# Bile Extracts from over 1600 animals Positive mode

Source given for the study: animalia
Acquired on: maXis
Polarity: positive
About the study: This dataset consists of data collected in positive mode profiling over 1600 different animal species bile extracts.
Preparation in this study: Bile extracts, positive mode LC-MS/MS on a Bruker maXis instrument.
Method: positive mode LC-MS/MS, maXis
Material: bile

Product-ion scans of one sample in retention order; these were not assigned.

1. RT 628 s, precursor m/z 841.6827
| m/e | relative abundance |
| --- | --- |
| 109.107 | 6 |
| 226.958 | 22 |
| 233.231 | 6 |
| 265.174 | 8 |
| 265.249 | 7 |
| 291.194 | 41 |
| 292.193 | 6 |
| 293.208 | 15 |
| 317.211 | 9 |
| 321.237 | 10 |
| 559.451 | 6 |
| 561.456 | 7 |
| 577.486 | 9 |
| 583.429 | 18 |
| 585.375 | 8 |
| 585.437 | 18 |
| 587.462 | 11 |
| 613.493 | 7 |
| 703.495 | 9 |
| 715.553 | 10 |
| 716.547 | 7 |
| 783.489 | 6 |
| 837.684 | 6 |
| 838.657 | 8 |
| 839.503 | 9 |
| 839.541 | 15 |
| 839.665 | 100 |
| 841.688 | 83 |

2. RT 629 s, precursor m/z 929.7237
| m/e | relative abundance |
| --- | --- |
| 158.964 | 11 |
| 181.043 | 11 |
| 226.951 | 11 |
| 253.073 | 13 |
| 284.902 | 11 |
| 295.148 | 10 |
| 349.247 | 10 |
| 351.243 | 11 |
| 353.222 | 13 |
| 377.211 | 12 |
| 378.251 | 10 |
| 381.252 | 25 |
| 576.484 | 12 |
| 613.482 | 15 |
| 646.494 | 13 |
| 671.475 | 15 |
| 673.500 | 17 |
| 675.517 | 24 |
| 729.552 | 12 |
| 757.587 | 16 |
| 841.618 | 18 |
| 842.663 | 14 |
| 925.672 | 23 |
| 925.728 | 45 |
| 926.600 | 18 |
| 926.729 | 43 |
| 927.621 | 23 |
| 927.730 | 100 |

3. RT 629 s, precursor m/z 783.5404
| m/e | relative abundance |
| --- | --- |
| 95.097 | 7 |
| 137.024 | 6 |
| 139.039 | 14 |
| 158.967 | 7 |
| 163.150 | 6 |
| 183.054 | 6 |
| 184.079 | 29 |
| 211.216 | 5 |
| 237.110 | 11 |
| 238.242 | 7 |
| 261.101 | 8 |
| 265.257 | 12 |
| 378.923 | 7 |
| 412.315 | 6 |
| 503.289 | 6 |
| 577.513 | 13 |
| 599.500 | 7 |
| 599.542 | 5 |
| 600.510 | 7 |
| 715.396 | 11 |
| 715.549 | 100 |
| 716.482 | 8 |
| 716.547 | 45 |
| 717.494 | 8 |
| 717.555 | 32 |
| 718.554 | 18 |
| 781.170 | 6 |
| 781.601 | 7 |

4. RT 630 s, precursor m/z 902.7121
| m/e | relative abundance |
| --- | --- |
| 226.951 | 12 |
| 267.124 | 8 |
| 269.147 | 6 |
| 297.153 | 7 |
| 325.238 | 6 |
| 349.232 | 12 |
| 350.242 | 7 |
| 351.250 | 21 |
| 352.252 | 8 |
| 377.194 | 5 |
| 377.244 | 6 |
| 381.260 | 7 |
| 617.474 | 7 |
| 643.495 | 6 |
| 644.497 | 8 |
| 645.430 | 7 |
| 645.484 | 10 |
| 647.482 | 7 |
| 769.590 | 5 |
| 836.672 | 6 |
| 837.635 | 6 |
| 898.718 | 41 |
| 899.518 | 6 |
| 899.591 | 14 |
| 899.724 | 100 |
| 900.589 | 15 |
| 900.722 | 62 |
| 902.711 | 36 |

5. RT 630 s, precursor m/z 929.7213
| m/e | relative abundance |
| --- | --- |
| 158.965 | 15 |
| 177.163 | 15 |
| 226.955 | 35 |
| 293.195 | 14 |
| 353.213 | 15 |
| 381.192 | 15 |
| 381.224 | 27 |
| 381.259 | 32 |
| 643.484 | 14 |
| 647.445 | 14 |
| 671.495 | 16 |
| 673.484 | 22 |
| 674.530 | 15 |
| 675.527 | 20 |
| 676.450 | 13 |
| 729.560 | 17 |
| 827.651 | 13 |
| 840.660 | 15 |
| 841.590 | 13 |
| 841.623 | 15 |
| 860.564 | 14 |
| 860.667 | 15 |
| 860.706 | 24 |
| 925.567 | 16 |
| 925.646 | 41 |
| 925.712 | 63 |
| 926.730 | 71 |
| 927.728 | 100 |

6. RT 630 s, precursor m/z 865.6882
| m/e | relative abundance |
| --- | --- |
| 181.114 | 6 |
| 226.954 | 9 |
| 237.141 | 6 |
| 289.182 | 16 |
| 291.196 | 8 |
| 293.205 | 8 |
| 295.199 | 6 |
| 317.209 | 12 |
| 329.224 | 8 |
| 349.256 | 6 |
| 549.486 | 6 |
| 575.495 | 6 |
| 583.427 | 8 |
| 585.462 | 8 |
| 587.440 | 8 |
| 609.456 | 8 |
| 611.471 | 8 |
| 613.451 | 8 |
| 615.484 | 6 |
| 634.502 | 10 |
| 641.498 | 6 |
| 729.563 | 19 |
| 730.560 | 6 |
| 861.683 | 14 |
| 862.688 | 9 |
| 863.583 | 6 |
| 863.629 | 8 |
| 865.689 | 100 |

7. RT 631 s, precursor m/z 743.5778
| m/e | relative abundance |
| --- | --- |
| 97.108 | 3 |
| 109.104 | 7 |
| 167.069 | 2 |
| 173.127 | 3 |
| 195.061 | 3 |
| 195.101 | 18 |
| 196.111 | 4 |
| 200.960 | 3 |
| 226.960 | 4 |
| 237.215 | 3 |
| 439.339 | 3 |
| 459.308 | 7 |
| 460.317 | 3 |
| 461.291 | 3 |
| 461.327 | 4 |
| 467.364 | 4 |
| 487.338 | 9 |
| 488.341 | 2 |
| 489.345 | 7 |
| 515.373 | 6 |
| 549.391 | 2 |
| 549.485 | 5 |
| 571.394 | 3 |
| 571.457 | 4 |
| 603.523 | 4 |
| 741.436 | 3 |
| 741.563 | 25 |
| 743.581 | 100 |

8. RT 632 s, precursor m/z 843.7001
| m/e | relative abundance |
| --- | --- |
| 209.198 | 4 |
| 265.181 | 4 |
| 291.189 | 6 |
| 292.196 | 5 |
| 293.202 | 7 |
| 319.206 | 8 |
| 321.208 | 4 |
| 321.239 | 6 |
| 523.468 | 4 |
| 546.460 | 6 |
| 549.499 | 8 |
| 561.359 | 4 |
| 585.455 | 8 |
| 586.423 | 4 |
| 586.467 | 4 |
| 587.470 | 12 |
| 588.466 | 8 |
| 591.474 | 5 |
| 615.497 | 5 |
| 773.569 | 7 |
| 839.515 | 5 |
| 839.645 | 8 |
| 839.691 | 16 |
| 840.535 | 5 |
| 840.675 | 28 |
| 841.619 | 26 |
| 841.687 | 69 |
| 843.705 | 100 |

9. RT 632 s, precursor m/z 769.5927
| m/e | relative abundance |
| --- | --- |
| 109.109 | 6 |
| 158.962 | 14 |
| 173.120 | 12 |
| 184.067 | 8 |
| 195.100 | 22 |
| 226.954 | 43 |
| 237.228 | 5 |
| 267.106 | 4 |
| 430.915 | 7 |
| 447.299 | 5 |
| 465.339 | 6 |
| 487.337 | 18 |
| 488.342 | 5 |
| 493.395 | 5 |
| 515.344 | 6 |
| 515.382 | 7 |
| 516.373 | 5 |
| 573.481 | 6 |
| 575.506 | 6 |
| 576.497 | 6 |
| 597.464 | 6 |
| 597.496 | 9 |
| 631.519 | 4 |
| 669.501 | 5 |
| 703.546 | 17 |
| 766.857 | 5 |
| 767.584 | 11 |
| 769.598 | 100 |

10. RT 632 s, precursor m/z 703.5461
| m/e | relative abundance |
| --- | --- |
| 153.059 | 8 |
| 154.058 | 6 |
| 158.967 | 23 |
| 160.972 | 7 |
| 181.091 | 7 |
| 184.079 | 6 |
| 226.894 | 6 |
| 226.919 | 16 |
| 226.952 | 66 |
| 239.240 | 12 |
| 362.903 | 8 |
| 425.323 | 16 |
| 447.314 | 38 |
| 448.304 | 12 |
| 475.337 | 8 |
| 523.468 | 7 |
| 551.489 | 16 |
| 552.507 | 7 |
| 559.561 | 5 |
| 573.466 | 16 |
| 577.510 | 8 |
| 701.544 | 21 |
| 701.626 | 7 |
| 703.548 | 100 |

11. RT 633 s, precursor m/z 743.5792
| m/e | relative abundance |
| --- | --- |
| 95.090 | 3 |
| 96.086 | 2 |
| 109.103 | 2 |
| 149.137 | 3 |
| 167.077 | 3 |
| 195.097 | 22 |
| 196.109 | 3 |
| 200.954 | 2 |
| 237.219 | 2 |
| 313.272 | 2 |
| 437.322 | 3 |
| 439.342 | 2 |
| 461.323 | 14 |
| 462.315 | 5 |
| 465.345 | 2 |
| 467.365 | 6 |
| 487.332 | 7 |
| 488.308 | 3 |
| 488.345 | 7 |
| 489.348 | 7 |
| 490.359 | 2 |
| 515.366 | 5 |
| 549.470 | 5 |
| 550.475 | 3 |
| 571.474 | 7 |
| 741.453 | 2 |
| 741.554 | 14 |
| 743.578 | 100 |

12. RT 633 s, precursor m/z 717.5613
| m/e | relative abundance |
| --- | --- |
| 97.100 | 3 |
| 109.113 | 3 |
| 139.046 | 4 |
| 195.103 | 17 |
| 196.110 | 3 |
| 211.207 | 4 |
| 239.237 | 6 |
| 265.256 | 4 |
| 411.299 | 5 |
| 433.287 | 8 |
| 439.341 | 5 |
| 440.344 | 4 |
| 459.295 | 3 |
| 461.321 | 22 |
| 462.313 | 4 |
| 467.351 | 6 |
| 489.355 | 20 |
| 490.363 | 6 |
| 523.473 | 13 |
| 524.463 | 4 |
| 545.451 | 4 |
| 577.514 | 5 |
| 599.496 | 3 |
| 715.026 | 9 |
| 715.435 | 5 |
| 715.543 | 50 |
| 716.049 | 5 |
| 717.561 | 100 |
